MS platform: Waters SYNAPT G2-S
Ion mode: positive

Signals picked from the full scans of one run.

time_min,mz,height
8.70,135.117,1.4e3
8.70,441.244,1.3e3
8.70,667.389,1.2e3
8.70,711.414,1.2e3
8.70,419.234,1.2e3
8.70,431.222,1.1e3
8.70,733.396,1.1e3
8.72,683.398,3.0e3
8.72,633.301,2.9e3
8.72,386.198,2.3e3
8.72,639.372,2.1e3
8.72,595.345,1.8e3
8.72,551.317,1.7e3
8.72,441.224,1.3e3
8.72,507.290,1.3e3
8.72,689.369,1.0e3
8.72,397.198,1.0e3
8.72,140.951,8.4e2
8.73,524.320,2.6e3
8.73,485.251,2.3e3
8.73,241.177,2.1e3
8.73,589.277,2.0e3
8.73,254.083,1.7e3
8.73,545.250,1.4e3
8.73,1100.842,7.9e2
8.75,388.341,1.5e3
8.77,448.201,1.3e3
8.79,268.099,8.5e2
8.79,1038.516,7.4e2
8.79,374.167,6.5e2
8.79,423.146,5.7e2
8.79,242.885,5.2e2
8.80,191.179,2.6e3
8.80,253.216,2.1e3
8.80,309.182,2.0e3
8.80,235.168,6.2e2
8.80,339.246,5.0e2
8.82,186.185,1.8e3
8.82,237.146,1.6e3
8.82,118.065,7.2e2
8.82,1099.546,6.9e2
8.82,1112.491,6.8e2
8.82,1099.909,6.3e2
8.82,149.132,5.7e2
8.82,1169.199,5.0e2
8.82,140.961,4.8e2
8.85,397.233,1.6e3
8.85,935.616,9.7e2
8.85,1100.435,6.6e2
8.86,1107.828,5.7e2
8.86,130.159,5.7e2
8.88,439.147,1.0e3
8.90,344.315,2.6e3
8.90,388.342,2.0e3
8.90,209.153,1.8e3
8.90,465.208,1.4e3
8.90,461.175,7.0e2
8.90,1100.671,5.9e2
8.90,121.966,4.3e2
8.91,462.174,1.7e3
8.91,307.188,8.1e2
8.91,440.153,7.9e2
8.91,1039.573,6.9e2
8.91,351.213,5.9e2
8.91,449.197,5.4e2
8.91,171.099,5.4e2
8.93,371.162,2.3e3
8.93,339.250,1.6e3
8.93,1111.313,8.9e2
8.93,504.174,6.6e2
8.93,199.180,5.2e2
8.95,332.331,2.7e3
8.95,424.182,1.4e3
8.95,468.170,1.4e3
8.95,407.175,1.3e3
8.95,156.890,6.1e2
8.95,421.148,5.4e2
8.95,466.211,4.8e2
8.95,471.167,4.4e2
8.97,375.214,2.5e3
8.97,283.187,1.7e3
8.97,150.112,6.2e2
8.99,179.107,6.3e2
8.99,1099.482,5.9e2
9.01,422.144,1.7e3
9.01,503.204,6.5e2
9.03,432.885,2.6e3
9.03,466.174,2.6e3
9.03,251.162,1.0e3
9.03,1100.549,8.3e2
9.03,436.344,5.6e2
9.04,295.226,1.1e3
9.06,273.109,2.5e3
9.06,257.151,2.4e3
9.06,255.193,1.7e3
9.06,428.373,1.7e3
9.06,387.136,1.6e3
9.06,112.967,1.2e3
9.06,424.145,8.5e2
9.08,1039.631,6.2e2
9.10,271.187,1.4e3
9.10,1100.313,6.0e2
9.14,156.042,2.1e3
9.14,223.169,1.4e3
9.14,237.221,6.9e2
9.14,453.343,5.2e2
9.16,267.156,1.1e3
9.16,301.141,9.5e2
9.16,305.209,7.0e2
9.19,469.165,8.4e2
9.21,225.911,7.1e2
9.26,372.347,1.9e3
9.30,265.177,9.2e2
9.30,159.117,6.8e2
9.30,419.167,6.0e2
9.30,477.185,5.2e2
9.32,163.112,3.1e3
9.32,133.065,2.4e3
9.32,177.127,2.2e3
9.32,176.119,2.0e3
9.32,209.153,1.4e3
9.32,383.308,8.8e2
9.32,179.106,8.0e2
9.32,203.143,4.5e2
9.34,721.920,2.1e3
9.34,719.445,1.5e3
9.34,312.362,1.3e3
9.34,732.387,1.2e3
9.34,743.934,1.2e3
9.34,724.400,1.2e3
9.34,729.909,1.2e3
9.34,194.118,4.4e2
9.35,699.908,2.9e3
9.35,680.374,2.5e3
9.35,675.417,2.5e3
9.35,685.883,2.0e3
9.35,697.431,1.8e3
9.35,710.373,1.8e3
9.35,702.386,1.6e3
9.35,707.897,1.5e3
9.35,666.905,9.1e2
9.37,666.347,2.8e3
9.37,663.870,2.7e3
9.37,688.360,2.1e3
9.37,645.394,7.7e2
9.37,696.346,7.6e2
9.37,302.078,6.0e2
9.37,644.891,5.9e2
9.37,378.140,5.6e2
9.39,614.334,2.8e3
9.39,619.844,2.7e3
9.39,641.856,2.6e3
9.39,636.347,2.6e3
9.39,622.321,2.6e3
9.39,315.156,2.3e3
9.39,644.333,2.3e3
9.39,346.132,7.5e2
9.39,622.878,7.4e2
9.39,219.990,7.1e2
9.39,326.378,6.0e2
9.41,587.365,2.5e3
9.41,597.831,2.3e3
9.41,600.308,2.1e3
9.41,565.353,2.0e3
9.41,592.321,2.0e3
9.41,570.308,1.7e3
9.41,578.294,1.4e3
9.41,575.817,1.4e3
9.41,1133.607,7.7e2
9.43,545.817,2.9e3
9.43,523.804,2.6e3
9.43,543.339,1.7e3
9.43,548.295,1.6e3
9.43,521.326,1.5e3
9.43,553.803,1.4e3
9.43,534.267,1.3e3
9.43,556.281,1.3e3
9.43,1089.573,1.1e3
9.43,118.065,1.1e3
9.43,1029.575,1.1e3
9.43,1045.550,1.0e3
9.43,105.034,1.0e3
9.43,531.790,9.4e2
9.43,491.298,5.3e2
9.43,102.954,4.6e2
9.43,207.174,4.5e2
9.43,372.166,4.3e2
9.43,438.144,4.2e2
9.45,501.791,2.4e3
9.45,980.591,1.6e3
9.45,504.268,1.6e3
9.45,526.282,1.5e3
9.45,482.255,1.4e3
9.45,105.070,1.3e3
9.45,1001.521,1.3e3
9.45,281.172,1.2e3
9.45,512.255,1.2e3
9.45,985.548,1.1e3
9.45,499.313,1.0e3
9.45,477.300,7.4e2
